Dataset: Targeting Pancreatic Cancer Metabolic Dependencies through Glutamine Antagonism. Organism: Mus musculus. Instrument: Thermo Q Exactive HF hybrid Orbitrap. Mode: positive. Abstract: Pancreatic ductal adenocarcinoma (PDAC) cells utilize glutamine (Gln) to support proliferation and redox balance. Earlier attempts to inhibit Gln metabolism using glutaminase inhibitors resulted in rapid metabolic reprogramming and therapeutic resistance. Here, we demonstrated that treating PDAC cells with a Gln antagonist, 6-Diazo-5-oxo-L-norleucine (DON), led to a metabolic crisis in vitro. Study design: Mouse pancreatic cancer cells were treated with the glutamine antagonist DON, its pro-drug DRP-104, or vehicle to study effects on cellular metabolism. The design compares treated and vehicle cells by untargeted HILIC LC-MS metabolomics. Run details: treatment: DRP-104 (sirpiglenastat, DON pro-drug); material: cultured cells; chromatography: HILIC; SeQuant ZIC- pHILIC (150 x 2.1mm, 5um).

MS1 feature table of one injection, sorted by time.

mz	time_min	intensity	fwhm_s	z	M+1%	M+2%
77.9827	5.28	7.4e4	17	-	-	-
272.0772	5.28	6.3e4	31	-	-	-
78.0059	5.28	4.5e4	7	-	-	-
213.0946	5.31	2.0e5	26	-	-	-
103.9556	5.31	1.0e5	55	-	-	-
88.0761	5.31	8.1e4	18	-	-	-
77.9708	5.31	7.4e4	8	-	-	-
275.0810	5.31	6.0e4	31	-	-	-
137.0455	5.31	5.0e4	26	-	-	-
202.1795	5.31	4.8e4	42	-	-	-
217.1066	5.31	4.0e4	19	-	-	-
165.0907	5.31	3.1e4	32	-	-	-
77.9938	5.33	9.5e4	8	-	-	-
203.1386	5.33	7.4e4	40	-	-	-
129.0657	5.33	3.7e4	44	-	-	-
746.5689	5.35	2.0e5	15	-	-	-
121.8238	5.35	3.9e4	10	-	-	-
150.0264	5.35	3.2e4	115	-	-	-
212.1497	5.38	1.2e5	12	-	-	-
77.9714	5.38	9.3e4	12	-	-	-
229.1542	5.40	2.3e5	36	1	13	-
121.8248	5.40	8.4e4	10	-	-	-
705.5878	5.40	7.6e4	82	-	-	-
331.0012	5.40	3.2e4	78	-	-	-
183.1014	5.43	1.1e5	34	-	-	-
211.9830	5.43	3.9e4	54	-	-	-
121.8265	5.45	9.0e4	12	-	-	-
77.9941	5.45	8.8e4	18	-	-	-
77.9832	5.45	6.7e4	12	-	-	-
121.8045	5.45	3.5e4	5	-	-	-
116.0707	5.47	8.8e4	37	-	-	-
141.1465	5.47	5.2e4	26	-	-	-
121.8732	5.47	4.5e4	6	-	-	-
232.1538	5.49	2.1e5	28	1	9	-
749.6208	5.49	1.3e5	53	-	-	-
212.0381	5.49	1.2e5	23	-	-	-
121.8914	5.49	4.1e4	25	-	-	-
151.0611	5.49	3.4e4	46	-	-	-
77.9945	5.51	7.4e4	7	-	-	-
152.0815	5.51	4.4e4	27	-	-	-
121.8483	5.53	1.1e5	11	-	-	-
121.8709	5.53	9.6e4	10	-	-	-
77.9715	5.56	7.8e4	13	-	-	-
121.8459	5.60	1.1e5	5	-	-	-
77.9815	5.60	6.9e4	8	-	-	-
77.9585	5.60	4.4e4	7	-	-	-
121.8227	5.62	8.7e4	8	-	-	-
77.9925	5.62	8.5e4	8	-	-	-
212.1259	5.62	3.3e4	12	-	-	-
113.0346	5.64	1.8e5	15	-	-	-
121.8682	5.64	9.8e4	9	-	-	-
77.9703	5.64	9.0e4	9	-	-	-
243.1487	5.64	4.1e4	64	-	-	-
121.8463	5.67	1.0e5	5	-	-	-
77.9929	5.67	9.1e4	7	-	-	-
532.4372	5.67	7.8e4	59	-	-	-
189.1231	5.67	7.6e4	33	-	-	-
487.3849	5.67	5.6e4	7	-	-	-
78.0040	5.67	4.9e4	16	-	-	-
77.9586	5.67	4.7e4	14	-	-	-
77.9704	5.69	8.2e4	13	-	-	-
237.0865	5.69	3.7e4	17	-	-	-
109.1013	5.73	4.1e4	7	-	-	-
121.8663	5.75	9.6e4	8	-	-	-
329.0040	5.78	1.0e5	148	-	-	-
269.1004	5.78	5.8e4	21	-	-	-
176.0946	5.78	4.0e4	22	-	-	-
270.1079	5.78	3.2e4	17	-	-	-
212.0393	5.80	1.3e5	20	-	-	-
749.6216	5.80	1.1e5	90	-	-	-
121.8238	5.80	1.0e5	8	-	-	-
121.8684	5.80	1.0e5	15	-	-	-
77.9697	5.80	9.6e4	6	-	-	-
88.0761	5.80	9.5e4	18	-	-	-
77.9926	5.80	8.1e4	8	-	-	-
77.9817	5.80	7.0e4	15	-	-	-
77.9931	5.82	8.5e4	9	-	-	-
121.8466	5.86	1.1e5	20	-	-	-
187.1267	5.86	4.2e4	65	-	-	-
186.2213	5.86	3.5e4	94	-	-	-
479.1900	5.88	1.7e5	19	1	24	-
121.8447	5.90	1.0e5	13	-	-	-
121.8662	5.90	1.0e5	6	-	-	-
121.8241	5.92	1.1e5	20	-	-	-
77.9695	5.92	8.8e4	6	-	-	-
180.0443	5.92	3.5e4	29	-	-	-
176.0373	5.95	3.4e4	27	-	-	-
183.0762	5.97	4.1e4	20	-	-	-
77.9699	5.99	9.4e4	10	-	-	-
132.1017	5.99	3.4e4	31	-	-	-
171.1489	6.01	2.4e5	30	-	-	-
212.0393	6.01	1.4e5	17	-	-	-
121.8696	6.01	9.8e4	13	-	-	-
77.9825	6.01	5.7e4	30	-	-	-
99.0555	6.04	6.3e4	26	-	-	-
191.0482	6.04	3.9e4	29	-	-	-
257.1124	6.04	3.4e4	23	-	-	-
258.1078	6.04	3.3e4	20	-	-	-
121.8465	6.06	1.1e5	12	-	-	-
212.1491	6.06	1.1e5	9	-	-	-
77.9929	6.06	9.4e4	9	-	-	-
121.8679	6.08	9.9e4	12	-	-	-
77.9586	6.08	4.5e4	16	-	-	-
260.1598	6.08	4.1e4	27	-	-	-
121.8907	6.08	3.9e4	22	-	-	-
140.0296	6.08	3.5e4	17	-	-	-
121.8266	6.10	7.0e4	7	-	-	-
219.1335	6.12	3.6e4	25	-	-	-
77.9702	6.15	9.4e4	13	-	-	-
212.8284	6.15	3.3e4	23	-	-	-
227.9430	6.15	3.1e4	73	-	-	-
121.8245	6.17	1.1e5	6	-	-	-
88.0760	6.17	7.8e4	8	-	-	-
78.0053	6.17	4.7e4	21	-	-	-
77.9933	6.19	8.9e4	8	-	-	-
115.1230	6.19	5.7e4	18	-	-	-
77.9592	6.19	4.3e4	6	-	-	-
239.1747	6.21	8.0e4	47	-	-	-
202.1070	6.23	2.2e5	22	1	12	-
163.1325	6.23	6.7e4	78	-	-	-
152.0564	6.23	5.4e4	26	-	-	-
77.9600	6.23	4.4e4	21	-	-	-
121.8591	6.23	3.5e4	14	-	-	-
121.8253	6.25	1.1e5	13	-	-	-
88.0761	6.25	9.9e4	9	-	-	-
121.8472	6.27	1.2e5	5	-	-	-
121.8697	6.27	1.0e5	28	-	-	-
213.0918	6.27	9.7e4	8	-	-	-
77.9932	6.27	7.9e4	5	-	-	-
487.3957	6.27	6.3e4	17	-	-	-
424.1849	6.27	3.6e4	40	-	-	-
242.0992	6.29	1.7e5	19	-	-	-
215.1385	6.29	1.5e5	34	-	-	-
184.0965	6.29	8.8e4	22	-	-	-
217.1066	6.29	4.1e4	50	-	-	-
126.0661	6.29	3.9e4	21	-	-	-
212.1507	6.32	1.7e5	17	-	-	-
303.9243	6.32	8.0e4	63	-	-	-
77.9829	6.32	6.2e4	9	-	-	-
155.0580	6.32	6.2e4	18	-	-	-
178.0529	6.32	5.5e4	24	-	-	-
305.9222	6.32	3.9e4	44	-	-	-
182.0558	6.32	3.8e4	19	-	-	-
224.9527	6.32	3.8e4	38	-	-	-
160.0965	6.32	3.6e4	52	-	-	-
121.8278	6.34	9.7e4	7	-	-	-
121.8918	6.34	4.1e4	34	-	-	-
212.0400	6.36	1.5e5	8	-	-	-
121.8477	6.36	1.2e5	31	-	-	-
182.0600	6.36	5.0e4	24	-	-	-
211.9822	6.38	4.9e4	10	-	-	-
212.1262	6.38	3.7e4	33	-	-	-
212.2057	6.40	5.1e4	22	-	-	-
78.0053	6.40	4.6e4	27	-	-	-
217.1069	6.40	3.7e4	21	-	-	-
100.1123	6.40	3.6e4	82	-	-	-
280.1327	6.40	3.3e4	27	-	-	-
166.0721	6.42	2.0e5	20	-	-	-
77.9933	6.42	1.0e5	4	-	-	-
259.9814	6.42	4.9e4	20	-	-	-
212.0380	6.45	1.6e5	13	-	-	-
121.8695	6.45	1.0e5	27	-	-	-
617.3586	6.45	8.2e4	30	-	-	-
74.0606	6.45	5.9e4	12	-	-	-
88.0760	6.47	8.7e4	11	-	-	-
77.9704	6.47	8.4e4	5	-	-	-
77.9817	6.47	6.3e4	7	-	-	-
276.1257	6.49	4.1e4	29	-	-	-
370.1530	6.49	4.0e4	20	-	-	-
77.9710	6.51	7.2e4	8	-	-	-
126.1276	6.51	4.1e4	18	-	-	-
618.3626	6.53	3.4e4	27	-	-	-
77.9942	6.56	1.2e5	9	-	-	-
121.8258	6.56	1.0e5	7	-	-	-
241.1541	6.58	1.5e5	24	-	-	-
90.0553	6.58	9.2e4	26	-	-	-
77.9936	6.58	9.0e4	27	-	-	-
77.9595	6.58	5.0e4	21	-	-	-
230.2473	6.58	4.1e4	42	-	-	-
121.8487	6.61	1.3e5	12	-	-	-
77.9715	6.61	1.1e5	7	-	-	-
212.8286	6.61	4.4e4	49	-	-	-
100.0395	6.61	4.4e4	31	-	-	-
212.0577	6.61	3.6e4	15	-	-	-
289.6398	6.61	3.6e4	17	-	-	-
194.0842	6.63	2.2e5	268	-	-	-
815.6947	6.63	1.5e5	198	-	-	-
236.0722	6.63	1.3e5	30	-	-	-
121.8707	6.63	1.2e5	17	-	-	-
88.0760	6.63	9.1e4	9	-	-	-
245.0761	6.66	2.4e5	20	-	-	-
77.9945	6.66	1.2e5	12	-	-	-
77.9828	6.66	8.9e4	15	-	-	-
289.0397	6.66	5.0e4	25	-	-	-
380.1721	6.66	3.9e4	19	-	-	-
313.2839	6.66	3.2e4	24	-	-	-
740.5535	6.68	6.7e4	30	-	-	-
298.1136	6.68	4.6e4	19	-	-	-
759.6347	6.68	4.3e4	116	-	-	-
251.0536	6.68	4.2e4	22	-	-	-
